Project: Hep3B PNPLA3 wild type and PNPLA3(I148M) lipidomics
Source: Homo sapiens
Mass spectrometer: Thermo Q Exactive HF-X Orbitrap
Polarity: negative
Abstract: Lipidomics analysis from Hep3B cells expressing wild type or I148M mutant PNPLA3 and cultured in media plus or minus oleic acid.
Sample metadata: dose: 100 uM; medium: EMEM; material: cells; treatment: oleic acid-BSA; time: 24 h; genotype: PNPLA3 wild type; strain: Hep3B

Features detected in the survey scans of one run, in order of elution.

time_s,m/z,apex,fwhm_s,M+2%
831,956.612,6.7e4,5,-
831,838.597,1.6e5,19,-
831,962.678,9.4e4,8,-
831,236.930,7.5e4,38,-
831,1399.867,6.5e4,5,-
831,662.535,6.3e4,6,-
832,594.547,9.8e4,6,-
832,1480.889,9.7e4,7,53
832,1082.697,4.9e4,7,-
833,1438.879,2.8e5,7,42
833,840.575,2.3e5,12,23
833,848.543,1.2e5,7,-
833,233.930,8.1e4,72,-
833,1218.732,6.2e4,8,-
833,1248.310,4.2e4,9,-
834,600.513,3.7e5,6,30
834,564.536,3.0e5,7,10
834,627.532,2.4e5,7,10
834,866.590,1.8e5,20,-
834,724.521,9.7e4,6,-
834,636.558,8.9e4,7,-
834,865.619,6.4e4,25,-
834,214.443,5.1e4,12,-
834,715.529,4.7e4,20,-
834,815.635,4.4e4,7,-
835,868.606,7.8e4,18,-
835,704.546,7.0e4,8,-
835,888.677,5.0e4,5,-
837,1277.809,1.2e5,5,41
837,310.931,1.1e5,57,-
837,288.936,5.2e4,32,-
838,329.033,1.7e5,56,-
838,707.529,5.2e4,6,-
839,384.935,2.0e5,30,-
839,228.905,1.6e5,22,-
839,766.586,4.7e4,18,-
839,775.515,4.7e4,7,-
840,1050.677,2.7e5,7,24
841,232.986,1.1e5,31,-
842,764.581,3.3e5,24,-
